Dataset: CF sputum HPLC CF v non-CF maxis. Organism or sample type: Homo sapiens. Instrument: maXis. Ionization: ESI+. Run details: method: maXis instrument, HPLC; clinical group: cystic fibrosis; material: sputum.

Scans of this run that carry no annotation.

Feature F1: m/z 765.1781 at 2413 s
725.510 (9), 723.483 (6), 709.475 (5), 707.496 (9), 706.480 (12), 705.488 (12), 627.534 (9), 585.481 (5), 430.918 (5), 385.259 (5), 373.104 (6), 362.924 (8), 349.213 (5), 226.954 (13), 185.076 (23), 184.073 (100), 179.983 (5), 164.008 (44), 149.129 (5), 146.983 (32), 123.118 (5), 120.966 (6)

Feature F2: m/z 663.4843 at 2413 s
643.671 (43), 633.718 (31), 618.961 (34), 592.479 (40), 430.918 (35), 419.216 (31), 391.308 (43), 382.292 (32), 379.165 (29), 359.249 (29), 350.221 (29), 348.282 (29), 341.235 (37), 337.090 (38), 331.203 (29), 317.203 (29), 312.295 (29), 311.294 (100), 226.952 (45), 217.117 (35), 184.071 (29), 133.103 (34)

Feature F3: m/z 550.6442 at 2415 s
548.365 (61), 547.366 (78), 509.267 (56), 486.115 (58), 485.350 (67), 411.231 (53), 409.290 (56), 397.285 (58), 370.214 (67), 349.211 (100), 330.198 (61), 326.131 (53), 325.116 (53), 300.232 (53), 299.220 (67), 266.213 (53), 265.964 (56), 226.952 (56), 205.133 (61), 156.078 (56), 135.115 (56), 119.086 (56)

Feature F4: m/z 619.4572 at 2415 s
617.544 (45), 617.485 (67), 617.424 (49), 617.290 (29), 616.561 (27), 578.330 (37), 577.427 (41), 559.378 (37), 417.191 (41), 349.210 (98), 329.234 (47), 302.202 (37), 297.276 (37), 270.251 (37), 264.271 (51), 249.129 (45), 226.954 (100), 167.103 (47), 135.122 (47)

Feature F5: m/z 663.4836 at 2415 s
661.416 (36), 661.296 (52), 591.491 (33), 527.235 (36), 524.326 (46), 416.209 (31), 391.303 (36), 373.292 (31), 366.182 (31), 362.934 (38), 350.226 (30), 349.206 (36), 312.305 (69), 311.293 (66), 291.155 (31), 281.938 (41), 280.294 (31), 256.077 (39), 226.947 (100), 146.988 (33), 121.014 (34), 119.086 (33)

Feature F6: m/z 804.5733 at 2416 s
801.687 (9), 749.508 (11), 748.486 (8), 747.490 (18), 746.479 (41), 745.479 (65), 743.508 (9), 700.188 (9), 623.493 (13), 622.486 (18), 621.485 (64), 489.245 (14), 477.303 (8), 437.177 (8), 425.668 (9), 387.292 (12), 362.926 (13), 226.950 (34), 185.076 (12), 184.073 (100), 146.982 (40), 146.003 (8)

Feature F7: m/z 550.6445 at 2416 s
548.285 (46), 547.479 (51), 547.407 (91), 535.320 (58), 489.278 (46), 419.188 (46), 417.252 (53), 412.313 (46), 391.324 (58), 377.267 (49), 351.171 (46), 349.207 (74), 349.154 (53), 325.113 (100), 298.371 (46), 287.150 (46), 270.277 (51), 266.992 (44), 237.139 (49), 226.956 (53), 173.092 (44), 158.965 (49)

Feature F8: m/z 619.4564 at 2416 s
617.548 (100), 617.461 (43), 617.404 (28), 607.098 (32), 558.433 (28), 550.503 (28), 478.272 (25), 475.376 (25), 447.353 (28), 394.212 (32), 374.299 (31), 350.206 (33), 349.209 (89), 333.276 (27), 331.264 (31), 311.258 (57), 304.966 (33), 267.262 (32), 236.248 (28), 213.012 (28), 178.097 (31), 163.104 (36)

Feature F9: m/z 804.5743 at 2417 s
768.505 (11), 747.488 (12), 746.479 (36), 745.478 (81), 622.489 (43), 621.490 (47), 600.510 (13), 600.430 (11), 548.312 (14), 478.359 (11), 362.927 (14), 313.280 (14), 294.953 (11), 292.221 (11), 226.952 (26), 199.141 (10), 184.073 (100), 164.006 (13), 146.981 (79), 145.997 (15), 123.117 (11), 118.095 (11)

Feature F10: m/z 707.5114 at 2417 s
705.187 (13), 642.471 (9), 641.485 (12), 503.041 (10), 431.918 (10), 390.385 (12), 350.251 (10), 349.219 (15), 348.267 (10), 341.165 (9), 337.233 (13), 331.261 (9), 271.104 (10), 234.894 (10), 226.952 (17), 200.952 (9), 186.092 (9), 186.073 (9), 185.077 (16), 184.074 (100), 164.007 (12), 104.114 (10)

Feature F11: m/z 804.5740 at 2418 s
802.568 (22), 776.589 (9), 749.528 (9), 747.501 (11), 746.489 (21), 745.477 (85), 623.493 (18), 622.494 (28), 621.573 (13), 621.482 (75), 599.506 (15), 543.116 (9), 491.263 (11), 430.913 (11), 363.292 (12), 349.208 (12), 305.036 (10), 201.163 (9), 184.073 (100), 176.076 (10), 148.982 (9), 146.982 (51)

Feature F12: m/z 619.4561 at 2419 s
617.534 (43), 616.466 (17), 550.428 (19), 519.367 (18), 482.385 (19), 467.838 (18), 437.202 (17), 433.270 (17), 431.286 (17), 418.215 (17), 352.323 (18), 350.213 (15), 349.209 (100), 347.292 (20), 340.266 (19), 338.113 (17), 311.244 (18), 273.179 (15), 264.267 (33), 249.126 (19), 168.073 (19), 105.037 (25)

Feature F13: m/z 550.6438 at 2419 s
548.381 (22), 437.264 (23), 417.273 (21), 389.313 (20), 371.282 (22), 369.216 (19), 350.212 (30), 349.213 (100), 325.125 (20), 313.215 (22), 311.300 (26), 298.347 (26), 296.330 (22), 296.256 (21), 273.175 (19), 256.233 (19), 243.969 (21), 226.952 (21), 207.028 (20), 184.976 (23), 150.830 (23), 129.997 (23)

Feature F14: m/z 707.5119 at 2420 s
642.479 (15), 641.479 (12), 557.438 (8), 511.396 (9), 442.305 (8), 435.171 (8), 412.906 (9), 410.147 (9), 400.088 (10), 357.131 (9), 341.172 (8), 338.106 (8), 333.131 (9), 317.214 (9), 267.272 (8), 236.130 (8), 187.078 (8), 185.077 (8), 185.046 (10), 184.074 (100), 177.048 (8), 158.957 (9)

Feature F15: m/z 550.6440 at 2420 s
548.459 (19), 547.394 (13), 532.392 (15), 470.284 (16), 419.174 (13), 386.287 (18), 351.163 (13), 350.222 (34), 349.209 (100), 326.119 (13), 325.118 (30), 320.160 (16), 311.223 (15), 298.347 (14), 250.147 (13), 227.126 (14), 226.946 (13), 215.118 (13), 199.096 (14), 184.077 (14), 165.099 (13), 158.965 (14)

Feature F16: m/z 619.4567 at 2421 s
617.539 (27), 617.367 (31), 617.295 (16), 583.837 (20), 493.359 (17), 483.311 (16), 420.985 (16), 403.299 (18), 390.184 (16), 380.750 (18), 349.212 (100), 333.250 (17), 330.270 (18), 323.223 (18), 322.205 (15), 311.265 (17), 309.245 (16), 267.262 (15), 264.274 (17), 252.277 (19), 236.234 (28), 184.074 (19)

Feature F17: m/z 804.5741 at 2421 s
802.515 (8), 749.498 (13), 747.494 (7), 746.477 (14), 745.475 (79), 627.523 (8), 625.505 (7), 623.495 (10), 622.492 (30), 621.484 (85), 500.305 (7), 489.238 (14), 409.152 (16), 361.281 (9), 349.208 (9), 313.275 (8), 261.142 (8), 226.951 (11), 184.073 (100), 158.966 (16), 146.984 (36), 67.075 (7)

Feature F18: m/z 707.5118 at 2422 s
705.580 (11), 704.461 (10), 703.610 (11), 641.473 (11), 641.097 (10), 486.292 (10), 447.353 (10), 424.250 (11), 419.171 (10), 404.286 (13), 379.169 (12), 377.344 (10), 337.106 (12), 316.174 (10), 290.145 (9), 227.949 (10), 226.952 (10), 186.078 (10), 185.080 (15), 184.075 (100), 131.070 (11), 116.109 (10)

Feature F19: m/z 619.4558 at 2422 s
617.553 (21), 617.302 (11), 616.557 (11), 572.726 (12), 504.376 (13), 463.216 (14), 403.871 (11), 373.246 (11), 364.267 (13), 350.210 (20), 349.212 (100), 348.293 (14), 348.245 (11), 294.261 (11), 285.058 (13), 275.017 (13), 264.269 (12), 226.953 (17), 224.101 (11), 221.055 (13), 129.995 (13), 108.091 (12)

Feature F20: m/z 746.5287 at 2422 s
704.471 (4), 703.471 (12), 606.552 (9), 605.548 (17), 605.485 (4), 601.510 (4), 583.510 (5), 560.482 (7), 390.274 (4), 387.288 (13), 386.254 (4), 361.273 (13), 350.212 (7), 349.212 (4), 279.265 (6), 185.078 (7), 184.074 (100), 164.008 (32), 146.982 (6), 145.998 (4), 120.966 (6), 117.071 (4)

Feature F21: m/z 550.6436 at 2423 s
531.282 (9), 506.234 (9), 481.254 (10), 403.243 (8), 350.214 (10), 349.210 (100), 325.238 (9), 325.127 (10), 321.149 (10), 313.208 (12), 311.292 (10), 297.331 (8), 273.184 (9), 271.268 (14), 270.275 (10), 258.130 (10), 226.246 (10), 208.998 (10), 198.973 (10), 147.067 (9), 119.084 (9), 111.042 (11)

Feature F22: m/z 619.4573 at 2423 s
617.406 (19), 603.371 (15), 546.494 (19), 471.297 (17), 400.175 (15), 350.213 (23), 349.212 (100), 348.293 (16), 323.337 (22), 321.242 (17), 315.190 (13), 289.127 (16), 275.248 (20), 271.999 (15), 265.260 (12), 264.267 (26), 263.163 (16), 241.108 (19), 231.140 (15), 177.091 (18), 173.157 (18), 158.966 (16)

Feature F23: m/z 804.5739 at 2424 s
802.559 (15), 749.513 (19), 747.478 (29), 746.474 (30), 745.476 (51), 626.531 (8), 622.495 (24), 621.486 (53), 599.495 (11), 478.326 (11), 409.139 (8), 388.176 (8), 361.270 (8), 359.068 (8), 349.214 (13), 314.280 (11), 185.084 (12), 184.074 (100), 164.007 (13), 147.115 (9), 146.982 (39), 104.108 (8)

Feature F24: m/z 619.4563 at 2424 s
617.544 (15), 617.414 (7), 616.559 (20), 553.254 (9), 531.429 (11), 516.430 (11), 441.289 (10), 439.253 (13), 350.216 (38), 349.210 (100), 342.308 (10), 295.155 (10), 292.191 (10), 273.177 (11), 264.267 (12), 259.233 (10), 227.962 (10), 227.027 (11), 185.135 (13), 173.147 (11), 158.960 (18), 139.072 (11)

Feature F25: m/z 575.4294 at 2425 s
573.409 (19), 572.492 (20), 499.280 (19), 407.199 (44), 380.157 (23), 379.168 (100), 373.280 (21), 373.226 (12), 357.138 (15), 311.254 (20), 292.225 (16), 291.182 (16), 273.178 (18)

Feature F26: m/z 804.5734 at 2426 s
749.509 (12), 747.487 (27), 746.482 (32), 745.476 (82), 622.485 (28), 621.482 (71), 479.326 (12), 365.190 (9), 361.279 (12), 349.208 (19), 313.273 (10), 198.048 (9), 184.074 (100), 164.008 (24), 150.135 (9), 147.985 (10), 147.011 (11), 146.981 (76), 121.108 (8), 117.090 (8), 107.084 (10), 79.916 (8)

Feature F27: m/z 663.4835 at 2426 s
573.483 (36), 468.302 (48), 450.356 (34), 425.229 (38), 391.306 (45), 389.254 (34), 349.212 (36), 311.295 (100), 291.230 (31), 285.252 (33), 282.285 (33), 276.275 (34), 267.158 (31), 264.164 (33), 233.094 (33), 227.090 (33), 226.954 (84), 184.071 (31), 165.091 (31), 158.957 (38), 153.055 (31), 135.005 (31)

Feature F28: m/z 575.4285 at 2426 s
573.401 (31), 573.297 (17), 499.458 (17), 488.918 (17), 461.363 (17), 446.340 (17), 416.019 (17), 407.209 (21), 387.151 (17), 380.169 (36), 379.177 (100), 349.216 (18), 327.224 (18), 307.161 (20), 233.110 (16), 193.000 (20), 134.087 (16), 104.992 (16)

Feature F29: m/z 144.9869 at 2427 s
133.963 (19), 132.961 (7), 131.993 (8), 131.962 (43), 123.964 (17), 122.969 (7), 121.966 (100), 105.954 (5), 103.955 (35)

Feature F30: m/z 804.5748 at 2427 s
749.516 (22), 747.478 (15), 746.492 (29), 746.286 (10), 745.479 (77), 625.516 (10), 623.494 (16), 622.485 (33), 621.481 (58), 500.322 (9), 472.342 (9), 389.313 (13), 388.304 (17), 363.925 (10), 361.273 (13), 349.214 (17), 335.246 (9), 185.077 (9), 184.072 (100), 164.008 (13), 146.981 (38), 120.964 (17)

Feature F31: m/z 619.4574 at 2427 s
617.522 (18), 617.280 (10), 578.861 (7), 489.392 (7), 417.207 (10), 379.270 (11), 366.303 (7), 355.337 (7), 351.185 (8), 350.214 (17), 349.211 (100), 346.814 (7), 327.246 (8), 316.181 (7), 307.220 (7), 270.274 (8), 269.222 (8), 254.254 (7), 235.129 (9), 226.207 (8), 220.068 (8), 195.119 (7)

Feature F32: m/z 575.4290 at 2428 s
573.415 (25), 572.402 (25), 532.309 (19), 454.288 (21), 438.320 (21), 409.161 (18), 408.237 (20), 408.201 (19), 407.205 (61), 406.897 (25), 397.297 (19), 380.167 (50), 379.168 (100), 377.251 (20), 371.251 (19), 346.163 (18), 327.317 (19), 301.225 (18), 273.187 (18), 233.112 (19), 182.051 (19), 104.996 (16)

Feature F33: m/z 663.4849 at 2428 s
661.500 (38), 661.416 (26), 661.375 (26), 623.559 (26), 423.161 (26), 391.325 (27), 365.159 (26), 358.194 (26), 350.218 (27), 349.209 (100), 311.295 (48), 226.952 (44), 220.954 (27), 211.150 (28), 205.042 (24), 184.072 (32), 171.016 (26), 158.963 (44), 154.977 (24), 153.008 (24), 121.010 (28), 117.109 (30)

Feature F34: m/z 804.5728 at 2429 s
802.581 (14), 749.505 (11), 747.488 (18), 746.490 (22), 745.476 (66), 743.470 (14), 658.351 (10), 625.509 (11), 623.499 (14), 622.489 (22), 621.481 (63), 600.511 (14), 599.506 (13), 498.871 (10), 457.306 (10), 407.322 (10), 349.212 (14), 226.948 (9), 185.078 (14), 184.072 (100), 153.806 (13), 146.982 (58)

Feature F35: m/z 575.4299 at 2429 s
573.422 (27), 530.398 (18), 514.589 (19), 514.291 (18), 476.276 (17), 407.207 (17), 398.304 (17), 381.200 (19), 380.167 (38), 379.172 (100), 283.261 (19), 274.184 (21), 261.003 (16), 239.216 (20), 207.102 (19), 197.970 (18), 149.014 (17)

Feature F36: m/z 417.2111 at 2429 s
415.240 (17), 414.323 (11), 360.305 (7), 351.246 (9), 351.211 (7), 350.211 (33), 349.212 (100), 331.771 (7), 190.091 (7), 189.019 (7), 149.018 (8), 145.065 (8), 142.942 (9)

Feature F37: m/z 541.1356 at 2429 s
539.384 (96), 539.343 (100), 538.413 (93), 497.385 (81), 497.313 (100), 418.341 (70), 403.279 (100), 331.970 (74), 302.074 (70), 301.166 (85), 301.059 (93), 299.059 (67), 270.278 (70), 269.245 (93), 254.245 (70), 226.952 (74), 223.149 (81), 200.946 (70), 181.084 (81), 146.000 (81), 135.004 (85), 105.112 (89)

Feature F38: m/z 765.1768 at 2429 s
722.494 (6), 707.495 (20), 706.492 (8), 705.488 (13), 628.554 (7), 561.537 (6), 431.100 (5), 372.110 (6), 363.038 (5), 349.212 (7), 342.020 (6), 298.072 (6), 247.249 (5), 226.952 (7), 197.115 (6), 186.100 (5), 185.078 (13), 184.074 (100), 164.009 (51), 146.982 (24), 120.965 (17), 109.106 (6)

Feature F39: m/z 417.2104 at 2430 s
415.323 (5), 415.249 (39), 414.321 (5), 377.232 (7), 350.213 (41), 349.210 (100), 263.221 (7), 256.210 (8), 242.249 (8), 211.067 (7), 176.932 (7), 159.110 (7), 149.033 (8)

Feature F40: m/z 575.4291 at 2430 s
573.522 (33), 573.376 (29), 555.430 (17), 543.421 (21), 518.393 (18), 449.319 (17), 423.211 (24), 407.197 (23), 405.230 (18), 380.172 (24), 379.167 (100), 349.214 (28), 326.311 (16), 322.276 (17), 270.251 (19), 266.116 (17), 265.180 (18), 233.116 (27), 215.101 (16), 146.982 (17), 123.039 (23), 104.988 (21)

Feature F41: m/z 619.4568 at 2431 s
617.546 (19), 555.257 (7), 485.324 (7), 477.337 (7), 441.260 (8), 417.209 (9), 403.279 (7), 361.272 (6), 350.215 (9), 349.258 (8), 349.211 (100), 339.291 (7), 323.269 (6), 316.201 (6), 307.307 (7), 281.097 (7), 271.285 (6), 264.274 (9), 246.272 (7), 227.951 (7), 226.959 (11), 173.084 (7)

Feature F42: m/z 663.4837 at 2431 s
661.523 (71), 661.468 (88), 661.421 (49), 546.136 (54), 496.827 (56), 460.326 (49), 438.341 (56), 379.169 (49), 364.293 (54), 349.205 (93), 321.135 (54), 312.237 (54), 311.290 (83), 309.271 (56), 300.249 (54), 283.272 (56), 265.957 (51), 173.152 (61), 158.964 (100), 153.005 (56), 137.008 (46), 122.990 (46)

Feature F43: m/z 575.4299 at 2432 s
573.429 (60), 557.428 (22), 547.335 (28), 516.295 (22), 515.482 (23), 515.360 (22), 407.203 (59), 398.673 (26), 397.317 (27), 381.177 (47), 380.184 (29), 379.170 (100), 349.214 (21), 327.220 (22), 321.148 (22), 301.176 (23), 273.138 (23), 237.158 (24), 233.112 (26), 146.977 (23), 139.112 (26), 111.119 (26)

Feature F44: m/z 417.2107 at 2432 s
415.243 (12), 415.074 (5), 351.224 (5), 350.216 (23), 349.210 (100), 348.289 (5), 319.310 (5), 297.276 (7), 273.036 (5), 257.224 (5), 253.152 (5), 221.056 (4), 213.166 (5), 195.069 (5), 172.071 (5), 142.057 (5), 130.038 (5), 102.129 (7)

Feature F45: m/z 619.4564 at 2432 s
617.542 (11), 617.485 (6), 616.836 (8), 616.515 (8), 418.191 (7), 417.194 (15), 350.215 (20), 349.211 (100), 319.225 (8), 313.102 (10), 255.235 (7), 236.237 (7), 226.951 (12), 158.960 (14)

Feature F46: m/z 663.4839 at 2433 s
661.462 (31), 661.395 (45), 661.223 (36), 557.695 (31), 504.313 (30), 391.304 (100), 380.746 (33), 366.132 (37), 365.136 (39), 352.293 (47), 351.219 (30), 350.218 (30), 349.222 (34), 327.206 (39), 311.304 (47), 283.256 (33), 276.033 (30), 247.763 (41), 221.821 (30), 165.092 (31), 158.964 (33), 121.014 (30)

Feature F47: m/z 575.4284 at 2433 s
573.463 (31), 573.413 (99), 572.502 (32), 570.710 (32), 453.348 (31), 437.098 (29), 407.203 (35), 380.242 (29), 380.182 (32), 379.174 (100), 350.221 (35), 324.239 (28), 309.134 (38), 300.199 (24), 147.040 (31), 124.111 (29), 119.008 (31), 97.107 (38), 93.957 (35)

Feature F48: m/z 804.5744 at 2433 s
802.556 (9), 746.489 (26), 745.478 (46), 639.105 (8), 625.495 (9), 623.524 (9), 622.488 (12), 621.480 (39), 620.480 (11), 599.506 (11), 485.180 (8), 349.208 (18), 293.194 (8), 226.951 (17), 185.133 (8), 185.078 (12), 184.074 (100), 166.022 (9), 146.982 (32), 120.966 (8), 107.086 (8), 104.112 (10)

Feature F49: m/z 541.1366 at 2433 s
539.372 (50), 538.386 (100), 538.317 (81), 510.371 (62), 500.307 (69), 499.313 (53), 497.310 (72), 417.323 (59), 411.312 (59), 377.255 (59), 349.205 (78), 345.963 (88), 297.283 (88), 281.054 (66), 270.285 (44), 227.024 (59), 210.129 (62), 176.994 (75), 133.990 (66), 120.969 (69)

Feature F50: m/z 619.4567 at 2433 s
617.536 (11), 617.519 (12), 617.439 (17), 571.432 (9), 534.077 (11), 485.182 (8), 441.251 (9), 417.198 (15), 355.284 (11), 350.214 (53), 349.211 (100), 318.128 (9), 313.282 (10), 265.283 (9), 264.271 (8), 252.263 (8), 226.948 (11), 221.072 (10), 164.007 (10), 158.967 (12), 145.957 (12), 90.975 (9)

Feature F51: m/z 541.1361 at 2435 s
539.401 (82), 538.383 (100), 504.331 (64), 500.316 (58), 499.327 (64), 497.291 (52), 487.222 (61), 403.279 (64), 399.233 (58), 399.166 (58), 349.211 (45), 343.018 (48), 301.060 (58), 299.354 (58), 299.068 (67), 297.283 (97), 270.281 (55), 264.267 (73), 254.965 (58), 196.014 (73), 124.998 (70)

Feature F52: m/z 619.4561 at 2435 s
617.538 (16), 617.503 (6), 617.412 (11), 617.137 (6), 530.449 (8), 441.055 (7), 417.212 (6), 377.189 (6), 362.300 (6), 350.214 (8), 349.211 (100), 315.192 (7), 309.279 (6), 279.220 (6), 278.185 (6), 272.169 (6), 264.269 (12), 237.243 (7), 236.228 (6), 226.954 (6), 199.062 (7), 164.005 (6)

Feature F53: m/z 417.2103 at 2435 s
415.315 (7), 415.246 (17), 414.323 (10), 391.233 (6), 359.004 (8), 350.210 (23), 350.117 (6), 349.212 (100), 312.255 (6), 299.898 (6), 256.210 (11), 146.982 (9), 138.132 (6), 137.096 (6), 117.965 (6), 115.055 (7)

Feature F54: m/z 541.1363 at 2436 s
539.408 (61), 538.423 (64), 531.599 (79), 498.306 (61), 497.312 (42), 487.025 (61), 479.280 (52), 471.338 (45), 469.327 (45), 401.294 (58), 365.132 (64), 342.040 (61), 339.280 (61), 332.195 (64), 301.060 (100), 283.049 (61), 270.275 (52), 224.059 (58), 200.957 (70), 197.976 (64), 151.042 (67), 145.998 (61)

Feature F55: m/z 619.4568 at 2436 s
617.547 (11), 617.411 (10), 617.372 (14), 616.515 (9), 616.453 (21), 548.317 (10), 376.317 (11), 352.211 (10), 351.219 (9), 350.216 (33), 349.211 (100), 335.247 (16), 311.258 (9), 294.189 (14), 291.233 (9), 267.171 (13), 265.960 (10), 264.266 (8), 226.954 (14), 203.102 (11), 195.113 (10), 139.110 (11)

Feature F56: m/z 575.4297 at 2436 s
573.428 (56), 573.308 (91), 572.382 (70), 560.436 (83), 455.289 (100), 379.164 (61), 373.146 (87), 369.018 (83), 351.182 (91), 349.218 (74), 299.099 (100), 287.217 (83), 274.184 (83), 270.251 (96), 264.271 (87), 184.071 (100), 151.145 (83)

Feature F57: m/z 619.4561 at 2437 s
617.541 (9), 617.425 (9), 589.731 (7), 571.389 (8), 417.198 (11), 361.975 (7), 350.212 (24), 349.211 (100), 338.197 (8), 333.196 (7), 325.206 (7), 315.193 (8), 313.183 (7), 310.172 (7), 274.108 (7), 269.232 (10), 267.174 (8), 226.950 (18), 206.042 (7), 164.930 (8), 158.965 (12), 146.977 (8)

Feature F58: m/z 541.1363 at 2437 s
539.383 (67), 538.478 (80), 538.398 (63), 484.093 (63), 471.327 (70), 418.024 (70), 361.158 (67), 361.045 (77), 302.057 (80), 299.832 (77), 299.299 (77), 299.068 (63), 297.277 (63), 297.225 (90), 255.222 (63), 250.216 (67), 241.241 (77), 223.075 (73), 211.090 (77), 176.991 (100), 173.032 (63), 149.062 (70)

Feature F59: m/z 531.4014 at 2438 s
529.858 (66), 529.377 (100), 491.303 (63), 469.951 (66), 469.309 (63), 465.304 (69), 403.275 (66), 389.238 (66), 363.231 (72), 349.208 (59), 331.166 (72), 313.210 (59), 267.154 (69), 252.053 (59), 239.167 (69), 212.232 (66), 207.128 (66), 205.082 (66), 195.000 (78), 155.031 (78), 119.086 (69), 90.977 (59)

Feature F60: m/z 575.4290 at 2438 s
573.404 (100), 573.356 (36), 572.378 (33), 548.307 (34), 541.527 (33), 497.318 (41), 455.299 (33), 454.302 (41), 438.191 (34), 395.195 (41), 375.221 (48), 349.211 (56), 334.282 (31), 326.275 (39), 304.980 (34), 281.044 (31), 265.147 (41), 255.289 (31), 197.087 (31), 177.114 (36), 159.068 (38), 134.087 (31)

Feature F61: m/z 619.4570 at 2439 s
617.552 (16), 605.380 (8), 601.526 (8), 574.483 (8), 557.386 (11), 485.193 (8), 481.159 (11), 432.347 (8), 418.207 (8), 389.266 (8), 363.288 (8), 350.214 (25), 349.212 (100), 321.253 (8), 316.195 (9), 314.095 (8), 311.254 (8), 209.076 (8), 183.099 (8), 170.050 (8), 158.967 (8), 130.090 (10)

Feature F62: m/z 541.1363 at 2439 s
539.351 (60), 539.207 (57), 538.377 (85), 537.618 (67), 503.331 (32), 472.286 (52), 468.096 (47), 393.277 (55), 323.151 (47), 297.277 (67), 284.041 (47), 241.139 (50), 195.002 (57), 177.000 (47), 151.058 (60), 149.072 (70), 149.045 (100), 145.998 (50), 132.984 (57), 130.070 (50), 123.041 (62)

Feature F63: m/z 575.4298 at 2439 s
573.391 (100), 573.300 (52), 573.135 (74), 400.227 (74), 392.316 (81), 375.232 (96), 349.215 (81), 311.269 (59), 270.287 (96), 249.154 (85), 179.067 (74)
